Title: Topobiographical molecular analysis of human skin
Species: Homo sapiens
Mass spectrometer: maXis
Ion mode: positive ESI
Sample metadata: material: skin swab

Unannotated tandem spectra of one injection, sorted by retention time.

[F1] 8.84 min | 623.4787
strong (>30%): 620.484 620.987 621.486
medium (5-30%): 620.413 611.968 612.474 173.154 620.911 231.194 619.912 598.459 117.092
weak (<5%): 612.968 115.112 621.416 597.950 600.428 312.755 599.456 327.764 289.234 619.425

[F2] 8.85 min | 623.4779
strong (>30%): 620.484 620.984 621.487
medium (5-30%): 173.152 620.415 619.911 611.970 612.476 231.196 597.956 115.111 598.453
weak (<5%): 612.967 233.175 621.419 289.241 117.090 620.913 232.198 405.323 175.131

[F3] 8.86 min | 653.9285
strong (>30%): 611.424 611.922 339.288 612.423
medium (5-30%): 628.395 603.533 629.386 629.883 612.931 627.413 621.552 117.091 626.912 619.910 625.928 250.253 283.285 619.402 173.154 251.253 638.633 620.401

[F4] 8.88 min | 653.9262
strong (>30%): 339.289 603.535
medium (5-30%): 611.427 621.542 611.924 265.252 612.424 639.555 604.538 357.299 247.239 340.290 637.633 250.254 628.397 109.101 627.926 173.157 629.399 651.898 286.273 634.615

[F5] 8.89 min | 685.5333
strong (>30%): 611.420 611.923 683.171 612.427 676.986 683.495 619.927
medium (5-30%): 214.156 683.386 157.120 612.930 682.838 215.167 629.901 679.473 369.386 171.057 233.174 238.850 683.864 117.089 191.007

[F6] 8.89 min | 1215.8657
strong (>30%): 611.423 448.290 818.873 1013.641 612.430 611.926

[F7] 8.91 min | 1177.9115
strong (>30%): 173.152 231.194 289.236
medium (5-30%): 405.320 174.156 249.206 233.176 347.280 175.133 291.217 463.360 115.110 348.278 307.244 117.091 407.316 232.196 523.381 581.423 423.332 622.444 481.371

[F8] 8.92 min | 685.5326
strong (>30%): 683.170 611.421 157.121 682.834 611.925 677.498 683.498 677.000 117.089 233.176 612.427 683.844 681.512
medium (5-30%): 682.977 215.165 175.132 679.473 173.152 301.720 235.160 677.171 677.826

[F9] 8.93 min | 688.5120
strong (>30%): 686.015 685.516 686.516
medium (5-30%): 157.121 611.924 611.422 677.510 677.001 117.091 612.431 685.429 685.167 175.130 215.166 233.174 686.150
weak (<5%): 680.494 646.876 686.444 612.920 684.831 429.278

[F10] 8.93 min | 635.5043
strong (>30%): 627.474 626.978 173.153 115.113 597.959 598.454
medium (5-30%): 627.985 117.092 633.461 633.549 405.316 600.425 629.957 601.446 621.190 233.179 473.362 99.081 99.120 362.877 371.247 616.588

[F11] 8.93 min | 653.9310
strong (>30%): 611.926 611.425 612.423
medium (5-30%): 628.394 636.631 268.261 628.892 286.275 175.135 612.936 637.624 269.260 598.445 250.254 629.400 620.409 238.248 209.032 651.396 251.244 264.183 368.383

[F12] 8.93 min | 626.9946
strong (>30%): 623.964 623.462 624.465
medium (5-30%): 624.966 625.127 598.456 173.153 624.621 597.948 298.737 600.929 622.958 231.195 625.461 243.174 269.721 598.959 327.763 175.132 624.538 159.141 117.090
